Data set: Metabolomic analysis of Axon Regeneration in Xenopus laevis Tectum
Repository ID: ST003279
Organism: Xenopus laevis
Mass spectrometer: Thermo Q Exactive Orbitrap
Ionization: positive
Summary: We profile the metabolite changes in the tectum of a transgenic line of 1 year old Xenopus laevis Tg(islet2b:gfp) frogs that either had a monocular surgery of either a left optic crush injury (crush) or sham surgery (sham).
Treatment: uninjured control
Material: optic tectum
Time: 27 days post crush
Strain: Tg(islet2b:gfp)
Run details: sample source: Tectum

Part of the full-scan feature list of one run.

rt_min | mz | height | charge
2.16 | 389.1763 | 2.0e5 | -
2.16 | 604.4396 | 1.9e5 | -
2.16 | 417.2077 | 1.9e5 | -
2.16 | 286.2730 | 1.9e5 | -
2.16 | 181.1694 | 1.8e5 | -
2.16 | 143.1176 | 1.8e5 | -
2.16 | 277.0769 | 1.8e5 | -
2.16 | 178.1222 | 1.7e5 | -
2.16 | 190.1069 | 1.7e5 | -
2.18 | 115.1230 | 3.7e5 | -
2.18 | 106.0863 | 2.0e5 | -
2.28 | 118.1226 | 2.0e6 | -
2.28 | 349.1822 | 1.6e6 | 1
2.28 | 365.1561 | 1.3e6 | -
2.28 | 597.3382 | 1.2e6 | 1
2.28 | 409.1822 | 1.2e6 | -
2.28 | 296.2938 | 1.1e6 | 1
2.28 | 587.2730 | 1.0e6 | 1
2.28 | 277.1132 | 1.0e6 | 1
2.28 | 493.3120 | 9.7e5 | 1
2.28 | 631.2991 | 9.2e5 | 1
2.28 | 153.1383 | 8.0e5 | -
2.28 | 453.2083 | 7.7e5 | -
2.28 | 331.2080 | 7.6e5 | -
2.28 | 277.1041 | 6.8e5 | -
2.28 | 675.3251 | 6.8e5 | 1
2.28 | 449.2860 | 6.5e5 | -
2.28 | 685.3905 | 6.4e5 | -
2.28 | 483.2470 | 5.2e5 | 1
2.28 | 571.2991 | 4.3e5 | 1
2.28 | 121.0162 | 4.3e5 | -
2.28 | 541.2606 | 3.9e5 | -
2.28 | 340.3200 | 3.7e5 | -
2.28 | 205.0789 | 3.6e5 | -
2.28 | 160.1328 | 3.5e5 | -
2.28 | 228.2315 | 3.5e5 | -
2.28 | 174.1485 | 3.3e5 | -
2.28 | 326.2526 | 3.2e5 | -
2.28 | 280.2991 | 3.2e5 | -
2.28 | 763.3771 | 3.0e5 | -
2.28 | 108.0809 | 2.8e5 | -
2.28 | 310.2730 | 2.5e5 | -
2.28 | 460.3100 | 2.4e5 | -
2.28 | 594.3748 | 2.2e5 | -
2.28 | 145.1332 | 2.0e5 | -
2.28 | 271.1509 | 1.8e5 | -
2.28 | 720.3546 | 1.8e5 | -
2.28 | 464.2937 | 1.7e5 | -
2.30 | 228.2680 | 2.1e6 | 1
2.30 | 476.3051 | 2.1e6 | 1
2.30 | 353.1442 | 2.1e6 | 1
2.30 | 654.3959 | 2.0e6 | 1
2.30 | 328.2319 | 2.0e6 | 1
2.30 | 123.0790 | 2.0e6 | -
2.30 | 522.3177 | 1.9e6 | 1
2.30 | 87.0920 | 1.9e6 | -
2.30 | 118.0862 | 1.9e6 | -
2.30 | 664.4610 | 1.8e6 | 1
2.30 | 100.1123 | 1.8e6 | -
2.30 | 130.1588 | 1.8e6 | 1
2.30 | 203.1749 | 1.8e6 | 1
2.30 | 141.1383 | 1.7e6 | 1
2.30 | 212.1486 | 1.6e6 | -
2.30 | 97.0763 | 1.5e6 | -
2.30 | 126.1276 | 1.5e6 | -
2.30 | 698.4222 | 1.5e6 | 1
2.30 | 318.2782 | 1.5e6 | 1
2.30 | 444.3306 | 1.5e6 | 1
2.30 | 326.3771 | 1.4e6 | 1
2.30 | 132.1017 | 1.3e6 | -
2.30 | 478.2916 | 1.3e6 | 1
2.30 | 208.1174 | 1.3e6 | -
2.30 | 296.2423 | 1.2e6 | 1
2.30 | 308.2422 | 1.2e6 | 1
2.30 | 314.3043 | 1.2e6 | -
2.30 | 196.2055 | 1.2e6 | -
2.30 | 312.2886 | 1.2e6 | -
2.30 | 520.3312 | 1.2e6 | 1
2.30 | 348.3250 | 1.1e6 | 1
2.30 | 285.2892 | 1.1e6 | 1
2.30 | 708.4874 | 1.1e6 | 1
2.30 | 368.4240 | 1.1e6 | 1
2.30 | 299.3050 | 1.1e6 | 1
2.30 | 116.1070 | 1.1e6 | -
2.30 | 313.3202 | 1.1e6 | 1
2.30 | 393.2082 | 1.1e6 | 1
2.30 | 182.1899 | 1.0e6 | 1
2.30 | 270.2784 | 1.0e6 | -
2.30 | 313.1975 | 1.0e6 | 1
2.30 | 215.1248 | 1.0e6 | -
2.30 | 372.2580 | 9.9e5 | 1
2.30 | 366.2911 | 9.7e5 | 1
2.30 | 472.3619 | 9.5e5 | 1
2.30 | 242.2835 | 9.1e5 | -
2.30 | 553.3121 | 8.9e5 | 1
2.30 | 132.0030 | 8.8e5 | -
2.30 | 103.0949 | 8.8e5 | -
2.30 | 195.1222 | 8.5e5 | -
2.30 | 742.4479 | 8.4e5 | 1
2.30 | 271.2736 | 8.4e5 | 1
